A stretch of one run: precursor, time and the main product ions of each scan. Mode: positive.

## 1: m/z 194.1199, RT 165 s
(84.962,5)
(85.030,5)
(95.093,9)
(97.941,6)
(100.077,5)
(107.050,68)
(108.051,10)
(109.962,6)
(111.005,6)
(111.043,4)
(112.992,5)
(113.951,6)
(113.992,7)
(124.117,7)
(135.046,100)
(136.050,14)
(148.093,6)
(151.937,9)
(162.990,4)
(170.958,5)
(175.066,6)
(194.116,8)

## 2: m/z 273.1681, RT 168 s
(80.052,9)
(92.051,54)
(93.054,4)
(108.046,100)
(109.050,4)
(110.063,8)
(116.029,13)
(124.088,4)
(144.990,4)
(156.013,32)
(157.018,4)
(158.010,3)
(158.936,4)
(159.009,4)
(185.015,4)
(187.224,3)
(188.914,10)
(198.940,4)
(214.957,4)
(243.013,3)
(249.086,4)
(273.168,5)

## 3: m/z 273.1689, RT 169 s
(80.050,8)
(84.961,3)
(92.051,54)
(93.057,7)
(98.988,3)
(107.040,3)
(108.046,100)
(109.048,3)
(110.059,7)
(116.033,10)
(133.018,2)
(136.923,2)
(150.081,3)
(151.115,3)
(156.013,25)
(205.125,2)
(206.936,3)
(210.964,4)
(222.975,3)
(228.025,4)
(233.077,2)
(273.171,11)

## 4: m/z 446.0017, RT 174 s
(92.051,10)
(108.046,18)
(132.014,6)
(156.013,100)
(157.016,10)
(202.967,10)
(285.026,5)
(286.036,5)
(287.020,10)
(322.972,16)
(324.957,5)
(340.979,21)
(342.980,12)
(358.992,38)
(359.985,5)
(360.985,20)
(362.313,5)
(376.999,28)
(378.005,14)
(378.994,9)
(380.003,6)
(414.970,6)

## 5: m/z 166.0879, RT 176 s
(78.999,7)
(79.056,10)
(84.961,100)
(98.975,7)
(103.056,36)
(104.060,8)
(107.054,11)
(109.994,9)
(118.075,12)
(119.960,6)
(120.081,9)
(121.079,9)
(122.085,6)
(133.016,9)
(134.943,10)
(151.027,16)

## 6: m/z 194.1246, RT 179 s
(84.960,5)
(93.056,12)
(104.961,9)
(105.073,12)
(107.051,83)
(109.926,9)
(118.917,8)
(132.013,9)
(134.919,9)
(135.046,100)
(149.056,9)
(150.066,9)
(152.954,7)
(154.068,13)
(155.943,9)
(170.963,8)
(188.004,10)

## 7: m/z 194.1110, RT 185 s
(84.963,11)
(85.946,5)
(90.903,4)
(91.054,7)
(106.070,4)
(107.051,27)
(108.055,4)
(120.083,5)
(123.101,7)
(131.007,6)
(133.929,4)
(135.046,100)
(136.050,18)
(137.045,3)
(144.991,4)
(149.099,6)
(150.093,5)
(158.924,4)
(170.957,5)
(175.994,4)
(178.916,4)
(182.923,5)

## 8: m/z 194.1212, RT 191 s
(84.963,15)
(97.077,6)
(97.996,6)
(103.055,10)
(107.051,83)
(108.053,8)
(114.919,6)
(128.986,7)
(129.024,8)
(134.932,7)
(135.046,100)
(144.945,12)
(146.029,6)
(147.063,7)
(152.928,6)
(154.948,11)
(156.927,7)
(161.955,6)
(167.920,6)
(177.139,6)
(191.072,7)
(194.118,14)

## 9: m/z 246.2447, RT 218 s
(83.088,9)
(88.076,27)
(98.000,11)
(98.062,16)
(102.095,21)
(106.090,27)
(112.926,8)
(120.085,19)
(124.089,8)
(132.930,11)
(144.911,10)
(154.072,12)
(158.933,8)
(160.931,10)
(166.945,14)
(182.151,11)
(182.952,8)
(189.133,10)
(209.954,12)
(210.906,9)
(228.231,22)
(246.246,100)

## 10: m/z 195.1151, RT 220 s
(83.940,8)
(83.976,6)
(84.960,7)
(107.048,34)
(107.070,7)
(112.048,6)
(117.033,10)
(120.930,9)
(121.999,7)
(124.035,9)
(126.037,7)
(135.045,100)
(136.047,14)
(136.932,6)
(155.076,5)
(158.993,6)
(160.096,7)
(169.947,10)
(170.941,7)
(180.929,6)
(195.117,12)

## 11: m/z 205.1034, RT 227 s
(84.960,4)
(96.046,2)
(98.978,3)
(127.058,5)
(129.070,3)
(150.900,3)
(153.067,4)
(155.062,6)
(162.103,2)
(163.073,3)
(165.072,5)
(171.079,3)
(179.087,8)
(184.969,3)
(189.071,7)
(190.082,12)
(191.082,3)
(192.092,5)
(201.065,3)
(202.080,29)
(203.087,100)
(205.101,42)

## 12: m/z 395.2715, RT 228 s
(80.948,6)
(90.975,8)
(118.087,100)
(140.922,9)
(142.908,7)
(178.934,7)
(210.919,5)
(211.952,7)
(216.989,6)
(220.024,4)
(267.857,10)
(285.111,9)
(296.923,9)
(300.910,7)
(306.903,11)
(315.079,5)
(329.848,7)
(344.237,8)
(344.777,4)

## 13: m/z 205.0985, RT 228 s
(84.960,12)
(103.059,6)
(112.988,4)
(125.074,11)
(129.072,5)
(145.063,7)
(147.013,7)
(155.062,11)
(161.046,8)
(165.075,6)
(177.077,5)
(178.078,6)
(179.022,14)
(188.106,11)
(189.071,10)
(190.081,32)
(191.087,8)
(202.075,8)
(202.097,7)
(203.086,100)
(205.101,62)

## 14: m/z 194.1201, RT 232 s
(82.941,6)
(84.960,21)
(98.059,4)
(105.064,4)
(107.050,55)
(113.984,5)
(119.949,6)
(121.076,7)
(123.082,4)
(132.958,6)
(133.079,6)
(134.015,5)
(134.928,6)
(135.045,100)
(137.054,8)
(140.939,8)
(150.116,5)
(154.951,6)
(162.916,5)
(174.079,5)
(191.088,17)
(194.117,8)

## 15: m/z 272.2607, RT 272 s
(83.086,8)
(84.961,16)
(86.062,10)
(88.079,28)
(100.078,19)
(102.093,18)
(106.088,16)
(111.069,9)
(132.926,10)
(148.050,10)
(178.889,8)
(183.033,10)
(186.992,8)
(188.920,8)
(192.915,11)
(208.088,8)
(212.244,9)
(229.099,8)
(254.249,100)
(255.250,13)
(256.261,27)
(272.261,39)

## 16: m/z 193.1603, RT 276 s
(84.962,13)
(95.049,6)
(99.005,4)
(107.050,47)
(108.054,4)
(109.928,5)
(109.993,4)
(114.919,5)
(119.074,5)
(132.930,9)
(134.922,5)
(135.045,100)
(136.048,6)
(137.015,5)
(146.017,6)
(149.046,5)
(186.932,6)

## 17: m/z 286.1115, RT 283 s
(96.091,6)
(132.083,7)
(136.919,5)
(140.967,9)
(151.003,7)
(163.074,8)
(174.958,7)
(184.112,11)
(187.152,4)
(212.111,13)
(224.914,5)
(242.242,6)
(268.097,100)
(269.106,14)
(283.121,4)

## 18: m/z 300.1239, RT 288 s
(108.992,3)
(145.085,2)
(168.937,2)
(169.089,2)
(181.053,3)
(198.947,5)
(212.111,11)
(213.112,3)
(241.918,2)
(252.950,2)
(255.809,2)
(268.099,100)
(269.098,11)
(270.103,3)
(272.089,2)
(286.109,5)

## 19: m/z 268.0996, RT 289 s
(116.934,3)
(122.105,3)
(127.076,5)
(151.946,5)
(165.072,3)
(182.055,3)
(183.858,3)
(184.078,3)
(184.114,42)
(196.107,5)
(201.079,3)
(206.095,3)
(212.108,43)
(213.111,5)
(214.125,4)
(215.127,4)
(221.947,5)
(241.105,3)
(246.091,3)
(257.983,4)
(268.098,100)

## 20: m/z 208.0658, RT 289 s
(84.961,100)
(86.097,33)
(93.958,16)
(105.074,34)
(107.058,35)
(114.923,20)
(120.082,20)
(120.982,17)
(132.930,27)
(138.123,24)
(141.020,26)
(141.059,35)
(152.938,28)
(156.973,27)
(184.114,60)
(194.007,33)

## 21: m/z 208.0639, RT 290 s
(79.056,44)
(84.960,75)
(88.993,47)
(118.920,23)
(125.984,62)
(128.062,38)
(144.991,22)
(149.043,48)
(149.064,100)
(151.975,35)
(161.962,64)
(165.113,45)
(184.114,99)
(194.120,46)
(195.032,29)
(200.949,57)
(206.060,56)

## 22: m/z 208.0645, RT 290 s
(83.978,27)
(84.961,100)
(88.994,57)
(134.941,41)
(146.936,34)
(147.051,50)
(149.013,30)
(149.073,36)
(156.087,38)
(160.920,34)
(184.968,41)
(191.016,36)
(197.057,41)
(201.952,30)

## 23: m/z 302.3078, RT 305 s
(85.103,5)
(88.077,16)
(106.088,17)
(119.959,5)
(125.987,5)
(128.955,5)
(133.977,6)
(186.904,6)
(194.908,6)
(212.110,9)
(212.917,6)
(218.921,5)
(236.925,5)
(256.257,7)
(256.886,6)
(258.275,4)
(260.926,4)
(268.054,6)
(268.100,24)
(269.099,5)
(285.307,7)
(302.308,100)

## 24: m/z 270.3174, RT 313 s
(84.963,10)
(86.108,9)
(110.102,9)
(148.088,11)
(160.994,8)
(165.167,8)
(172.988,7)
(184.112,6)
(186.229,82)
(198.022,7)
(206.927,20)
(210.924,7)
(213.115,17)
(214.918,4)
(232.927,6)
(240.132,7)
(246.052,6)
(250.950,11)
(258.944,8)
(267.930,11)
(270.319,100)

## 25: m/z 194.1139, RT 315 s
(84.962,6)
(105.071,8)
(107.051,32)
(108.050,5)
(109.995,9)
(116.972,9)
(118.982,6)
(134.905,8)
(135.046,100)
(136.959,6)
(144.091,7)
(151.025,8)
(151.106,7)
(154.075,8)
(168.906,7)
(175.092,8)
(194.113,12)

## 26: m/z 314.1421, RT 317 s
(78.888,11)
(103.982,12)
(147.960,9)
(152.892,9)
(161.096,5)
(176.902,10)
(212.106,6)
(215.102,10)
(233.113,17)
(250.124,6)
(255.074,6)
(255.104,11)
(268.099,100)
(269.106,9)
(273.939,10)
(286.089,7)
(288.919,9)
(305.078,7)
(307.103,8)

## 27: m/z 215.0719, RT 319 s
(80.949,24)
(84.961,42)
(103.009,19)
(120.994,31)
(140.140,24)
(156.056,27)
(158.927,13)
(167.037,19)
(171.003,27)
(174.822,37)
(184.118,24)
(190.053,28)
(195.139,21)
(212.108,100)
(212.219,17)
(212.999,20)

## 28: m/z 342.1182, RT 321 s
(114.099,6)
(263.121,9)
(268.099,90)
(269.101,19)
(270.899,6)
(299.089,7)
(305.083,12)
(305.174,5)
(314.089,24)
(319.095,9)
(327.085,14)
(328.106,58)
(329.108,10)
(330.039,6)
(330.094,9)
(333.113,37)
(334.102,17)
(335.088,7)
(338.005,6)
(339.129,7)
(340.133,17)
(342.117,100)

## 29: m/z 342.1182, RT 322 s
(97.065,4)
(186.100,4)
(242.122,4)
(268.098,100)
(269.103,17)
(296.097,5)
(298.077,10)
(305.092,4)
(311.108,4)
(314.085,26)
(319.101,19)
(319.164,6)
(320.094,4)
(320.259,5)
(327.088,4)
(328.102,35)
(329.105,8)
(333.115,14)
(333.241,4)
(334.100,10)
(340.132,19)
(342.116,58)

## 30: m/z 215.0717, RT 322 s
(82.983,11)
(84.998,99)
(97.966,12)
(102.862,10)
(103.008,66)
(104.012,11)
(116.060,12)
(116.999,14)
(148.961,14)
(176.051,16)
(184.112,80)
(185.118,15)
(186.056,13)
(189.125,11)
(190.050,36)
(190.086,14)
(201.239,15)
(203.762,11)
(203.939,11)
(204.070,22)
(212.107,100)
(213.111,20)

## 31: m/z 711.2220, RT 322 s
(336.123,12)
(337.126,2)
(370.062,2)
(388.071,4)
(398.091,73)
(399.095,16)
(416.102,100)
(417.107,19)
(418.113,4)
(420.093,2)

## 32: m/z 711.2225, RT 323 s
(334.101,2)
(336.123,13)
(337.127,3)
(370.062,3)
(388.074,2)
(398.092,70)
(399.097,15)
(400.095,2)
(416.103,100)
(417.105,20)
(418.112,3)

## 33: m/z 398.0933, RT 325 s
(83.062,12)
(240.070,12)
(258.083,16)
(268.099,50)
(276.091,36)
(280.066,54)
(281.068,12)
(292.095,10)
(294.105,25)
(298.077,67)
(316.087,77)
(317.090,12)
(328.086,23)
(334.099,100)
(335.099,25)
(336.121,33)
(337.129,9)
(346.096,21)
(360.078,13)
(370.060,18)
(388.065,13)
(398.090,74)

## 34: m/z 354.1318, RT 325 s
(212.107,7)
(240.072,3)
(242.119,3)
(258.082,4)
(268.098,100)
(269.102,20)
(276.091,5)
(280.066,7)
(281.070,3)
(286.108,5)
(294.102,7)
(298.077,12)
(305.084,4)
(314.087,19)
(316.087,18)
(319.098,9)
(328.102,19)
(333.115,7)
(334.098,24)
(335.101,6)
(342.068,3)
(342.117,12)

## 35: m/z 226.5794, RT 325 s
(81.071,26)
(91.058,27)
(98.985,29)
(103.008,52)
(113.964,23)
(129.976,35)
(143.999,42)
(166.031,41)
(168.108,26)
(175.154,25)
(179.115,33)
(184.114,96)
(190.050,29)
(196.121,58)
(200.033,24)
(204.066,100)
(209.047,26)
(212.114,47)
(213.069,92)
(214.254,25)
(215.070,64)
(224.075,28)

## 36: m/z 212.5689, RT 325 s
(84.962,38)
(97.991,30)
(102.972,74)
(103.009,78)
(113.965,50)
(121.017,46)
(134.943,39)
(144.000,82)
(154.073,51)
(167.038,47)
(184.113,100)
(184.934,64)
(193.988,27)
(194.066,39)
(207.019,32)
(211.036,27)

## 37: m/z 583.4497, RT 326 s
(158.966,3)
(162.914,3)
(270.316,100)
(271.083,4)
(271.322,23)
(272.326,5)
(273.342,3)
(308.007,3)
(336.117,21)
(337.107,3)
(337.132,3)
(341.965,5)
(360.869,3)
(362.923,4)
(374.872,3)
(383.915,4)
(392.897,4)
(433.102,3)
(485.823,3)
(505.985,4)
(518.044,3)
(528.032,5)

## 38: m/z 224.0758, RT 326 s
(84.998,35)
(91.053,29)
(97.993,32)
(102.949,30)
(103.011,33)
(113.963,100)
(116.999,22)
(121.017,38)
(121.065,36)
(128.104,32)
(131.004,30)
(131.976,32)
(154.946,26)
(158.999,31)
(175.997,25)
(177.042,36)
(178.054,32)
(184.117,73)
(194.990,30)
(213.096,41)

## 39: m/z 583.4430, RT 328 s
(120.989,9)
(173.075,5)
(270.317,100)
(271.320,48)
(274.278,8)
(293.081,10)
(302.878,6)
(310.880,6)
(310.941,10)
(313.664,5)
(320.856,8)
(329.056,8)
(334.888,8)
(336.121,57)
(337.121,5)
(348.922,4)
(411.136,6)
(436.850,7)
(438.795,5)
(447.020,7)
(475.972,6)
(495.031,5)

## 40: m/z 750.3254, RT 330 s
(90.976,3)
(128.955,2)
(335.081,2)
(336.122,100)
(337.128,22)
(338.121,4)
(424.940,2)
(425.212,3)
(437.135,2)
(437.197,22)
(437.271,2)
(438.199,9)
(572.855,2)

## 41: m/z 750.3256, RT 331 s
(280.898,2)
(336.123,100)
(337.122,15)
(338.130,4)
(437.196,22)
(438.194,6)

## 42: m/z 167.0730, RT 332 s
(82.940,10)
(84.961,100)
(86.957,11)
(93.073,9)
(95.051,21)
(102.970,25)
(103.056,14)
(105.047,8)
(110.956,13)
(116.931,7)
(120.080,9)
(121.028,8)
(125.084,9)
(138.107,7)
(149.099,8)
(151.126,8)

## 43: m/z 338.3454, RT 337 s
(83.086,2)
(111.118,2)
(133.013,2)
(180.929,2)
(225.125,2)
(227.762,2)
(230.883,3)
(297.039,3)
(308.089,14)
(309.093,4)
(336.066,3)
(336.120,100)
(336.201,3)

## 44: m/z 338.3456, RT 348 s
(85.104,10)
(121.102,10)
(128.960,9)
(142.129,8)
(155.128,10)
(169.994,9)
(190.916,6)
(206.005,7)
(208.926,9)
(229.117,6)
(256.909,8)
(278.906,7)
(303.297,8)
(308.088,25)
(309.083,5)
(323.139,6)
(336.124,100)

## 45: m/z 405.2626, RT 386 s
(93.072,8)
(151.116,5)
(187.066,7)
(262.254,9)
(264.265,11)
(307.254,7)
(347.182,8)
(399.314,5)
(405.261,100)

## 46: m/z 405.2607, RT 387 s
(116.071,6)
(134.066,5)
(163.146,7)
(184.075,12)
(243.176,6)
(255.062,4)
(263.202,6)
(335.158,5)
(403.240,5)
(405.261,100)

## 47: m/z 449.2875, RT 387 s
(97.106,10)
(127.037,10)
(128.953,9)
(135.002,8)
(184.889,9)
(200.866,7)
(214.082,12)
(318.176,7)
(365.126,8)
(365.810,10)
(391.204,7)
(433.317,10)
(446.387,6)
(449.290,100)

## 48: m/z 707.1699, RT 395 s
(125.002,5)
(158.964,2)
(184.075,100)
(185.079,10)
(186.084,5)
(226.953,4)
(707.169,26)

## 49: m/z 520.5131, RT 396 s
(80.951,11)
(97.102,9)
(128.957,8)
(149.134,8)
(174.962,12)
(185.059,11)
(234.974,7)
(252.273,19)
(256.260,11)
(264.269,100)
(265.275,13)
(266.068,7)
(266.258,7)
(276.851,9)
(339.299,13)
(365.193,9)
(443.298,7)
(459.240,9)
(501.378,9)
(517.365,23)
(518.341,12)
(518.391,11)

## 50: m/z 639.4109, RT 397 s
(83.061,9)
(90.978,9)
(155.069,13)
(193.016,11)
(264.273,10)
(283.259,21)
(302.870,9)
(305.832,8)
(359.211,16)
(368.919,19)
(377.239,11)
(378.162,12)
(397.179,10)
(436.931,10)
(442.309,11)
(560.466,9)
(579.315,8)
(607.377,11)
(621.679,9)
(636.344,12)
(637.196,10)
(639.414,100)

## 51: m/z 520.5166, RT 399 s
(107.967,10)
(128.957,8)
(243.208,9)
(247.015,8)
(248.885,9)
(252.267,35)
(264.272,100)
(265.274,51)
(266.278,7)
(277.138,9)
(282.281,21)
(289.012,11)
(292.872,9)
(315.200,11)
(319.016,8)
(335.257,7)
(381.173,8)
(398.081,6)
(408.181,8)
(447.314,9)
(461.366,8)
(517.359,10)

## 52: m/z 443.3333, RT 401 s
(95.090,9)
(128.957,14)
(134.994,6)
(159.150,5)
(179.140,5)
(262.879,9)
(268.312,10)
(285.050,5)
(302.867,6)
(308.256,6)
(315.123,9)
(441.311,9)
(443.331,100)

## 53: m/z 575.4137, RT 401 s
(128.955,9)
(135.084,8)
(137.134,10)
(158.965,10)
(238.931,6)
(264.928,7)
(278.908,8)
(286.823,7)
(304.830,6)
(346.787,8)
(347.783,6)
(352.798,6)
(437.196,12)
(447.668,9)
(455.170,10)
(505.273,7)
(508.762,10)
(517.420,8)
(572.399,9)
(572.911,9)
(573.306,6)
(575.412,100)

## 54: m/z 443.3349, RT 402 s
(128.956,11)
(149.120,5)
(175.036,4)
(175.151,4)
(183.144,5)
(184.891,3)
(279.022,3)
(309.058,4)
(319.164,5)
(378.243,3)
(385.295,2)
(387.111,3)
(396.070,4)
(443.336,100)

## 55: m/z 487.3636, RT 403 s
(158.967,6)
(228.238,10)
(255.229,5)
(269.140,7)
(275.257,8)
(283.265,14)
(284.264,5)
(288.132,8)
(304.846,5)
(308.888,5)
(311.299,7)
(345.244,8)
(347.246,5)
(348.791,5)
(387.248,4)
(429.200,6)
(439.237,7)
(469.329,4)
(484.473,5)
(484.504,5)
(485.475,8)
(487.364,100)

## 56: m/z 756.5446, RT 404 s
(125.002,4)
(146.983,30)
(158.965,2)
(184.075,100)
(200.952,2)
(280.920,2)
(441.247,2)
(551.511,8)
(552.515,3)
(571.528,3)
(573.486,11)
(574.489,3)
(697.465,6)
(698.496,3)
(756.553,8)

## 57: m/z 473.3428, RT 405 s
(83.085,9)
(165.051,8)
(191.027,7)
(200.959,26)
(201.960,10)
(213.064,5)
(215.147,8)
(229.040,5)
(267.099,8)
(335.154,6)
(374.308,8)
(375.290,10)
(384.779,5)
(389.335,7)
(441.227,9)
(470.359,8)
(473.349,100)

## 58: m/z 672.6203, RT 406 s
(128.957,8)
(133.103,6)
(137.134,6)
(140.081,6)
(169.071,5)
(200.951,30)
(226.950,10)
(256.266,6)
(264.269,10)
(264.933,7)
(265.271,7)
(283.266,6)
(292.314,7)
(336.930,6)
(348.999,6)
(356.842,6)
(447.302,6)
(630.279,5)
(654.616,7)
(669.483,5)
(669.970,7)
(672.625,100)

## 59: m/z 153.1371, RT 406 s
(81.044,3)
(83.063,6)
(93.048,5)
(96.083,11)
(98.084,4)
(99.095,5)
(108.079,3)
(109.079,3)
(124.101,4)
(125.109,14)
(134.006,4)
(151.114,3)
(153.140,100)

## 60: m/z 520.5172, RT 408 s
(138.950,6)
(184.897,6)
(201.957,7)
(215.100,4)
(249.920,6)
(250.953,8)
(252.269,26)
(253.283,6)
(256.265,10)
(264.268,100)
(265.231,9)
(265.280,16)
(269.865,6)
(282.278,26)
(304.827,7)
(304.851,8)
(332.947,5)
(437.211,17)
(517.351,8)

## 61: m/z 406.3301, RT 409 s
(90.981,7)
(93.069,7)
(127.976,6)
(158.966,9)
(184.069,6)
(185.888,5)
(191.061,6)
(193.045,8)
(210.185,12)
(217.043,4)
(223.092,5)
(250.208,8)
(261.159,12)
(317.236,6)
(339.182,8)
(345.304,4)
(348.972,4)
(349.150,6)
(357.093,8)
(403.007,5)
(406.329,100)

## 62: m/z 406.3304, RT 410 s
(125.000,8)
(150.099,10)
(184.075,23)
(195.097,4)
(206.114,9)
(225.885,9)
(250.167,14)
(263.210,13)
(264.267,8)
(265.271,6)
(320.817,6)
(341.195,5)
(349.755,4)
(391.243,6)
(400.373,5)
(404.258,6)
(406.331,100)

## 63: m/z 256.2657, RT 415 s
(83.084,6)
(85.104,6)
(88.076,15)
(95.085,6)
(97.071,12)
(102.081,7)
(102.095,8)
(116.107,10)
(121.105,8)
(130.124,17)
(137.099,7)
(152.107,8)
(158.153,8)
(172.169,10)
(173.074,12)
(176.091,9)
(187.125,6)
(201.115,6)
(213.097,7)
(214.141,7)
(254.136,8)
(256.265,100)

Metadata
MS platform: maXis
Preparation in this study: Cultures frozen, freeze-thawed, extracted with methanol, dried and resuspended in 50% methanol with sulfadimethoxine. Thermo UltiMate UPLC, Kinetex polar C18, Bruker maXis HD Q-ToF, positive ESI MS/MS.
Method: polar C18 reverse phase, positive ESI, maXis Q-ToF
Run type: pooled QC
Dataset: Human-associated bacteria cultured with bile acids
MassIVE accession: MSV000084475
